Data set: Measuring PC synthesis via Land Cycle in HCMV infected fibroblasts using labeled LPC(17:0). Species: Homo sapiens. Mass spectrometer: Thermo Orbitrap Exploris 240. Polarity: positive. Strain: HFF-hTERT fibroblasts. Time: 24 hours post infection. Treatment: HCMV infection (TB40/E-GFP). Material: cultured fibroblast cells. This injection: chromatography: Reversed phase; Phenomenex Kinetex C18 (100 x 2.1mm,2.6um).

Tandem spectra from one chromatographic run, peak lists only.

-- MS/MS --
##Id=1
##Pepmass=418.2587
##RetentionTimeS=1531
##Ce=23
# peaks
64.067[0.732]; 84.948[0.758]; 132.162[1.000]
228.969[0.845]; 249.294[0.812]; 263.800[0.691]
280.859[0.754]

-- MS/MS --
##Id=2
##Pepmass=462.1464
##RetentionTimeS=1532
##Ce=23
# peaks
149.966[0.805]; 240.733[1.000]; 279.220[0.849]
302.367[0.811]

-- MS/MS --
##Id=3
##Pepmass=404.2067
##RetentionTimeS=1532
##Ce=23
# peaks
91.926[0.492]; 94.861[0.469]; 155.002[0.515]
182.937[0.443]; 202.090[1.000]; 223.251[0.482]
265.161[0.453]

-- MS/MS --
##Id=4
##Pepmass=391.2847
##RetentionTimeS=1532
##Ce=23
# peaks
50.971[0.852]; 79.436[1.000]; 111.136[0.872]
116.320[0.911]; 138.528[0.910]; 145.789[0.894]
308.809[0.928]

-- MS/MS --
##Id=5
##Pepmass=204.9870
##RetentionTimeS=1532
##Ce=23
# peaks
88.978[0.127]; 104.099[0.083]; 110.049[0.098]
176.992[0.096]; 197.822[0.086]; 204.987[1.000]

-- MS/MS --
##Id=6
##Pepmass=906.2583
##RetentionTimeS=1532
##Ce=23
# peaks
198.856[0.672]; 232.014[0.681]; 238.967[0.578]
239.095[0.804]; 272.220[0.637]; 325.802[0.586]
429.087[1.000]; 557.727[0.640]; 572.177[0.711]
600.415[0.729]; 706.685[0.717]

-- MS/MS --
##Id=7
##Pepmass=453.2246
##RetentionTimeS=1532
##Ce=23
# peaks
88.978[0.275]; 124.975[0.163]; 126.981[0.174]
197.775[0.197]; 252.012[0.176]; 351.276[0.211]
358.129[0.175]; 402.718[0.178]; 413.033[0.176]
453.224[1.000]

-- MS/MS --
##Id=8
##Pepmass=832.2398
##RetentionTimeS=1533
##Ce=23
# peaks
130.980[0.076]; 202.089[0.118]; 239.096[0.118]
242.787[0.071]; 281.052[0.101]; 299.062[0.275]
355.070[1.000]; 359.027[0.093]; 418.995[0.084]
429.088[0.155]; 493.142[0.065]; 503.107[0.155]
769.738[0.078]

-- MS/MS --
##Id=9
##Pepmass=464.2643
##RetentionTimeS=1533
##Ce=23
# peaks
63.995[0.852]; 67.072[0.837]; 116.119[0.939]
170.186[1.000]; 218.220[0.840]; 297.370[0.935]
445.512[0.921]

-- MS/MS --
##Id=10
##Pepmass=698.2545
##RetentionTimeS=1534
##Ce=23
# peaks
88.889[0.661]; 110.087[0.745]; 143.129[0.623]
221.084[1.000]; 305.905[0.644]; 498.498[0.593]
550.337[0.886]

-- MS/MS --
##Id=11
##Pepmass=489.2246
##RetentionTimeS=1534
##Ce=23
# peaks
67.956[0.049]; 72.067[0.052]; 158.180[0.053]
203.988[0.055]; 219.004[0.057]; 228.966[0.275]
366.774[0.051]; 489.225[1.000]

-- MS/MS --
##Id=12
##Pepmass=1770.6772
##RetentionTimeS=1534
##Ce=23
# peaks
151.556[0.750]; 161.931[0.756]; 169.514[0.826]
207.557[0.811]; 245.819[0.781]; 352.354[0.724]
432.523[0.910]; 492.369[0.846]; 544.270[0.744]
640.254[1.000]; 661.856[0.965]; 923.662[0.885]
1074.031[0.866]; 1112.267[0.927]; 1176.188[0.813]

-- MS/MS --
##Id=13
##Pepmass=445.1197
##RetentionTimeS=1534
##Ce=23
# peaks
78.015[0.854]; 122.019[1.000]; 133.911[0.915]
283.203[0.914]; 416.489[0.998]

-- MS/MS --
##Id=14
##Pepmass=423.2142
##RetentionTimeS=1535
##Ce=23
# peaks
80.933[0.052]; 88.978[0.049]; 114.948[0.057]
228.966[0.137]; 270.844[0.056]; 408.315[0.056]
423.214[1.000]

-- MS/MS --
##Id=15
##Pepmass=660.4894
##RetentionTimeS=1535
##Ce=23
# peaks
83.973[0.799]; 89.952[0.939]; 94.093[0.907]
123.019[0.881]; 125.864[0.838]; 133.086[0.924]
150.020[0.834]; 163.034[0.877]; 188.923[1.000]
201.214[0.959]; 272.012[0.869]; 501.747[0.873]
648.849[0.905]; 652.567[0.900]; 653.311[0.917]

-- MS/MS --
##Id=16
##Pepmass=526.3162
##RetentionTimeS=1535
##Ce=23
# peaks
86.977[0.538]; 88.978[0.592]; 202.089[1.000]
203.146[0.614]

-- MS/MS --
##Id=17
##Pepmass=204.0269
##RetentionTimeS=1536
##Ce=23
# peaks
177.881[0.089]; 204.027[1.000]

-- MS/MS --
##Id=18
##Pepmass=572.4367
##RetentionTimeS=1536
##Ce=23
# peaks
87.021[0.727]; 92.008[0.792]; 172.021[0.716]
194.935[0.697]; 228.961[1.000]; 333.308[0.688]

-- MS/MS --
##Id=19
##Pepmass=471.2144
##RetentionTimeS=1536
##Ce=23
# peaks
54.976[0.179]; 158.887[0.169]; 228.968[0.191]
238.780[0.181]; 471.214[1.000]

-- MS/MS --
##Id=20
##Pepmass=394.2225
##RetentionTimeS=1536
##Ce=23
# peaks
91.043[0.534]; 117.934[0.527]; 141.940[0.539]
168.848[0.538]; 228.965[1.000]; 254.164[0.533]
316.291[0.592]; 372.203[0.552]; 374.235[0.561]

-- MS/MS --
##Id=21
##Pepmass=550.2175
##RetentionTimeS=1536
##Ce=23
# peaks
58.589[0.885]; 59.337[0.764]; 60.485[0.740]
68.279[0.883]; 81.805[0.875]; 88.372[1.000]
94.551[0.850]; 99.132[0.864]; 213.639[0.909]
414.583[0.861]; 501.302[0.868]

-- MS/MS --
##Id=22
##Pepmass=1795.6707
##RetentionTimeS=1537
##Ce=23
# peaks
228.965[1.000]; 261.352[0.775]; 350.313[0.752]
494.243[0.815]

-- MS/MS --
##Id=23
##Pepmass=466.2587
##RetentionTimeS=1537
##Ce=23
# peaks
59.928[0.257]; 101.870[0.196]; 131.101[0.194]
146.933[0.162]; 224.878[0.201]; 228.966[1.000]
349.100[0.166]; 390.193[0.170]

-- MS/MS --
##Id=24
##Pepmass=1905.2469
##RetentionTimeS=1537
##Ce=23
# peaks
186.226[0.227]; 204.554[0.248]; 216.683[0.200]
220.923[0.212]; 224.211[0.254]; 228.964[1.000]
277.073[0.240]; 318.321[0.239]; 343.864[0.265]
392.933[0.254]; 456.133[0.241]; 515.214[0.278]
532.504[0.243]; 548.458[0.260]; 685.776[0.288]
739.637[0.248]; 891.802[0.240]; 987.728[0.258]
1199.392[0.229]; 1757.761[0.233]

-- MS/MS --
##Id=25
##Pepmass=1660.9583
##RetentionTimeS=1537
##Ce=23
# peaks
160.120[0.147]; 173.324[0.152]; 195.706[0.180]
202.078[1.000]; 228.969[0.192]; 1392.102[0.157]

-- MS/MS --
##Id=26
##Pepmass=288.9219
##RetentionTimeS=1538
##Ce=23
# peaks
73.939[0.177]; 106.104[0.192]; 202.078[1.000]
220.935[0.406]; 228.967[0.245]

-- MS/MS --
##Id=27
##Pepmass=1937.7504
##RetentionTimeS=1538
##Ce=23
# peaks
202.078[1.000]; 248.288[0.189]; 269.581[0.204]
404.201[0.213]; 511.788[0.204]; 534.896[0.189]
597.369[0.189]; 967.140[0.211]; 1213.647[0.228]
1689.272[0.206]; 1909.020[0.215]

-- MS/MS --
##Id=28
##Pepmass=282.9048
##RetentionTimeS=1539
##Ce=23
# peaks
55.001[0.137]; 202.078[1.000]; 204.260[0.161]

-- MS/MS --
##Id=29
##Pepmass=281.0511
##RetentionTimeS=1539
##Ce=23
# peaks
70.984[0.167]; 202.078[0.960]; 228.966[1.000]
254.210[0.179]; 281.051[0.397]

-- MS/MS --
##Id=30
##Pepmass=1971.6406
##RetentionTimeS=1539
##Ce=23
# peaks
150.123[0.194]; 202.078[1.000]; 202.930[0.193]
270.914[0.169]; 286.505[0.173]; 331.628[0.192]
344.904[0.197]; 345.814[0.182]; 467.065[0.193]
523.376[0.217]; 1268.879[0.173]

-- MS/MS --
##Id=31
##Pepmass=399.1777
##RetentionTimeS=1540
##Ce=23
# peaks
69.074[0.020]; 81.058[0.021]; 111.933[0.022]
134.920[0.020]; 202.078[0.147]; 203.085[0.025]
205.793[0.020]; 234.968[0.019]; 366.205[0.022]
381.714[0.020]; 399.178[1.000]

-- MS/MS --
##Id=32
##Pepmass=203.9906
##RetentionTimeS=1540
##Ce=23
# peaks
122.089[0.112]; 124.996[0.116]; 139.927[0.110]
144.120[0.124]; 157.826[0.128]; 157.985[0.131]
202.078[0.715]; 203.991[1.000]

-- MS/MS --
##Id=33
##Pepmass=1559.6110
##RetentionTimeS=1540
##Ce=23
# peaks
150.291[0.147]; 202.078[1.000]; 310.096[0.172]
408.062[0.168]; 422.234[0.140]; 479.022[0.157]
486.920[0.163]; 593.115[0.149]; 1053.637[0.178]

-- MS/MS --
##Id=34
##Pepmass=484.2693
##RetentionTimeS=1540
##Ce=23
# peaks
100.003[0.310]; 211.865[0.326]; 418.683[0.341]
476.822[0.375]; 484.276[1.000]

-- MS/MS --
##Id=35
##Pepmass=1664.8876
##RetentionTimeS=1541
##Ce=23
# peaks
150.873[0.754]; 152.100[0.823]; 231.085[0.854]
1003.598[0.935]; 1064.082[0.940]; 1281.455[1.000]

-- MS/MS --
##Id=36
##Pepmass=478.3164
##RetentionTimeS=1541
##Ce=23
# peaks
58.972[0.626]; 117.000[0.691]; 172.167[0.756]
186.004[0.634]; 203.071[1.000]; 270.307[0.622]

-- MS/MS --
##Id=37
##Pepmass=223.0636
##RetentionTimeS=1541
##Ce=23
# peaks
117.142[0.132]; 151.146[0.140]; 223.063[1.000]

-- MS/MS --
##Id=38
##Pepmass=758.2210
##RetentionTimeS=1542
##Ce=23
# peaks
80.948[0.063]; 149.045[0.130]; 163.814[0.042]
167.056[0.070]; 202.089[0.083]; 221.085[0.122]
225.043[0.083]; 239.095[0.169]; 258.061[0.051]
281.051[0.366]; 295.104[0.098]; 299.062[1.000]
341.019[0.117]; 355.070[0.437]; 359.028[0.318]
415.036[0.467]; 429.089[0.618]; 493.322[0.057]
503.108[0.551]; 516.689[0.047]; 585.190[0.047]
758.220[0.062]

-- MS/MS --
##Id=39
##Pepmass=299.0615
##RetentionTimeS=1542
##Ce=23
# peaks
94.907[0.946]; 142.044[0.925]; 179.176[0.955]
187.177[1.000]

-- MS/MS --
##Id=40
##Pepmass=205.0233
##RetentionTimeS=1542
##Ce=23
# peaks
58.017[0.085]; 88.978[0.153]; 205.023[1.000]
